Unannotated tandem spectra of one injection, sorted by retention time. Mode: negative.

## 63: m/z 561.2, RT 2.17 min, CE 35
261.0:100

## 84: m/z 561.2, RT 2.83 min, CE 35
233.4:100

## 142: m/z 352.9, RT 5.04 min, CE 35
190.9:6 218.9:6 262.8:100 264.9:10 307.0:5 308.9:9 334.9:22

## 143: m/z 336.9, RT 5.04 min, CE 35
146.9:15 190.9:100 262.9:8 290.9:3 292.8:70

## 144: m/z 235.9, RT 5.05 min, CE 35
145.8:100 191.8:21 215.6:3 217.9:22

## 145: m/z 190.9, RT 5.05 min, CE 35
146.8:100

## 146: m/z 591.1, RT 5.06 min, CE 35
484.6:4 501.0:19 504.2:12 516.8:24 517.6:23 528.8:23 530.8:7 532.2:10 544.8:100 546.0:11 547.0:32 547.9:11 562.4:7 567.4:21 568.1:12 569.4:5 572.7:20 574.3:9 591.5:10

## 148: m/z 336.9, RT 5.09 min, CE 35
146.8:14 190.9:100 262.9:10 292.8:69

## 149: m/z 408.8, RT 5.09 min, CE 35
334.8:7 364.9:100

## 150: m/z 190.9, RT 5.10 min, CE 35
146.8:100

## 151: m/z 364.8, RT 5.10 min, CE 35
306.5:4 320.9:10 334.9:100 352.9:20

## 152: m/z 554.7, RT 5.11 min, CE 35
408.9:30 463.6:5 464.7:7 479.9:16 480.8:100 498.5:11 508.9:6 510.6:5

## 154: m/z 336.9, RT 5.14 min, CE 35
146.8:10 190.9:100 262.9:9 292.8:67

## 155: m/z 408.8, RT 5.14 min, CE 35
334.9:5 364.8:100

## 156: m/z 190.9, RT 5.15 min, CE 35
146.9:100

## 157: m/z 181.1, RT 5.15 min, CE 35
58.9:14 70.9:14 72.9:8 84.9:9 86.9:5 88.9:47 97.0:7 101.0:84 102.9:5 113.0:23 115.0:12 118.8:42 130.9:32 136.9:39 143.0:28 149.0:17 160.9:12 163.0:100

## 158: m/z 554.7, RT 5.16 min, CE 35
362.0:7 408.1:4 408.8:16 448.1:4 451.0:3 464.8:12 466.0:5 480.6:100 482.7:3 490.8:5 492.0:5 492.8:10 498.3:20 508.6:14 510.8:6 536.6:8

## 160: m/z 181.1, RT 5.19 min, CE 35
58.9:15 71.0:13 72.9:14 85.0:6 87.0:7 88.9:64 97.0:3 100.9:86 112.9:32 114.9:17 119.0:63 130.9:25 136.9:8 143.0:20 148.9:16 161.0:14 163.0:100

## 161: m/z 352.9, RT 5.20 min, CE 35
190.9:5 218.9:6 262.9:100 264.9:13 292.8:4 307.1:12 308.9:6 334.9:4

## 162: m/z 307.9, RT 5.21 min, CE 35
231.9:5 263.9:100 289.6:12

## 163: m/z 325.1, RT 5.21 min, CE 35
101.0:12 140.2:5 142.9:3 149.1:6 161.0:7 163.1:100 179.0:13 234.0:6 237.0:6 279.0:4 280.9:29 306.9:16

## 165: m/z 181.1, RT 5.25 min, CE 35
58.9:13 70.9:16 72.9:14 84.9:6 87.0:5 88.9:60 96.9:4 100.9:84 103.0:5 113.0:21 114.9:12 118.9:55 130.9:23 136.9:5 143.0:16 148.9:21 161.0:12 163.1:100

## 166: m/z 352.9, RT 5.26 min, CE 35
146.9:4 191.0:5 219.0:7 262.9:100 264.9:19 307.0:12 308.8:21

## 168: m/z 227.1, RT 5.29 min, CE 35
181.1:100 182.8:11 209.0:13

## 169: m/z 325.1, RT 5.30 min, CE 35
101.2:8 113.1:3 118.8:12 142.9:12 163.0:100 179.0:6 229.1:5 233.1:6 234.9:5 237.0:3 255.8:4 262.9:11 280.2:11 280.8:21 283.4:8 292.9:4 297.6:12 306.9:30

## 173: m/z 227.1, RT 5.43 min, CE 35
181.0:100 182.9:11 209.0:5

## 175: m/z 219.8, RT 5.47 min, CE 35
172.9:17 173.9:5 176.0:8 183.0:9 183.8:10 201.8:100 204.9:13 220.1:6

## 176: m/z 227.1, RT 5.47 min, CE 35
181.1:100 183.0:9 209.0:6 211.0:4

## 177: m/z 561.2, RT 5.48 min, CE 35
426.2:30 427.0:20 471.0:65 472.9:41 473.8:14 487.9:12 507.8:15 514.7:16 516.9:11 537.9:100 543.1:12

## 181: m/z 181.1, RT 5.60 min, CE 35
58.9:13 70.9:13 72.9:8 85.0:10 86.9:3 88.9:63 97.0:7 100.9:90 102.8:6 112.9:28 114.9:19 118.9:56 127.0:5 130.9:28 136.9:9 143.0:16 149.0:22 161.0:10 163.0:100

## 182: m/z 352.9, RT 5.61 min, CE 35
218.9:5 235.0:4 262.9:100 307.1:18 309.0:5 323.1:4 334.9:10

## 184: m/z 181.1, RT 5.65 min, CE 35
58.9:10 70.9:4 73.0:9 84.9:4 87.0:5 88.9:53 97.0:8 101.0:76 103.0:8 112.9:10 114.9:10 118.8:58 121.1:8 130.9:33 136.9:8 142.9:15 148.9:11 161.0:8 163.0:100

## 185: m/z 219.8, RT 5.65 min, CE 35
145.9:5 159.9:5 172.9:25 174.3:4 176.1:24 183.0:22 184.0:6 201.9:100 204.9:27 219.7:6

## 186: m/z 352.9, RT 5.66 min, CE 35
123.1:4 191.1:7 218.9:8 262.9:100 264.9:7 307.1:9 308.9:14 325.1:4 335.0:10

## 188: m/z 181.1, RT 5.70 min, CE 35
58.9:16 70.9:12 72.9:10 84.9:3 86.9:4 88.9:55 101.0:75 102.8:3 112.9:24 115.0:13 118.9:46 125.0:3 131.0:26 136.8:7 142.9:11 149.0:15 161.0:9 163.0:100

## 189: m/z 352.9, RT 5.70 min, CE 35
146.8:9 162.9:3 218.9:5 262.9:100 264.9:7 306.9:9 308.8:10

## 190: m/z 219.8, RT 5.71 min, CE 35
111.0:5 156.4:11 173.0:30 175.0:17 176.0:25 182.9:18 183.7:6 184.8:5 190.9:4 192.5:6 201.8:100 203.9:17 204.7:22 219.9:7

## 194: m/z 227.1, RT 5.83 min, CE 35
109.2:5 127.1:5 181.1:100 182.8:6 198.7:8 208.9:18

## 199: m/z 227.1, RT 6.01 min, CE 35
181.0:100 182.9:12 191.1:3 209.0:7

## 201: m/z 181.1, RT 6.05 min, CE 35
58.9:7 70.9:11 72.9:21 81.2:9 85.2:5 88.9:77 101.0:96 113.1:13 114.9:14 118.9:40 130.4:4 131.0:42 136.8:12 142.9:5 149.0:7 161.1:31 163.0:100

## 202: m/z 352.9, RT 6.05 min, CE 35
190.9:6 218.9:4 262.8:100 264.9:5 307.0:11 308.8:13 309.8:3 334.9:4

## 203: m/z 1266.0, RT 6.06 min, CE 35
1006.3:46 1106.1:100 1210.3:29

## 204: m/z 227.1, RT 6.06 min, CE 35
181.1:100 209.0:7

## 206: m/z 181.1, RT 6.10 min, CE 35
58.8:13 70.9:12 72.9:10 85.0:5 87.0:4 88.9:52 100.9:78 103.0:5 112.9:19 114.9:16 118.9:46 131.0:28 136.8:7 143.0:14 149.0:11 160.9:9 163.1:100

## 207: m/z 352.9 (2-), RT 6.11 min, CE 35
191.1:4 218.9:16 262.9:100 264.8:15 306.9:7 308.8:18 335.0:5

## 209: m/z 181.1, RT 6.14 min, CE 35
59.0:10 71.0:15 73.0:7 83.0:5 84.9:6 89.0:65 96.9:7 100.9:100 102.9:6 112.9:24 114.9:27 118.9:70 130.8:36 136.8:8 143.0:12 144.9:5 149.1:10 161.1:13 163.1:100

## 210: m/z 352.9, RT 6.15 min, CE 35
190.8:4 219.0:4 262.9:100 264.9:7 306.9:11 308.5:17 324.7:4

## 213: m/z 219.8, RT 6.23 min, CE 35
173.0:21 173.7:4 176.0:5 181.8:11 183.8:3 201.8:100 204.8:15 219.9:4

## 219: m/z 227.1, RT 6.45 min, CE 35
181.0:100 209.1:17

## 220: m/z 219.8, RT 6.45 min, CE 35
110.8:12 173.0:93 183.0:56 184.0:51 202.0:100 204.9:36

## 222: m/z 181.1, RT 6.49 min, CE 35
58.8:11 70.9:11 72.8:12 84.9:9 86.9:9 88.9:68 96.8:3 101.0:72 102.8:4 113.0:25 114.9:11 118.9:50 130.9:20 136.9:7 142.9:17 148.9:18 161.0:13 163.0:100

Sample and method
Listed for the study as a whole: food metagenome, blank sample
Acquired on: LTQ-FT (Thermo Fisher Scientific)
Sample: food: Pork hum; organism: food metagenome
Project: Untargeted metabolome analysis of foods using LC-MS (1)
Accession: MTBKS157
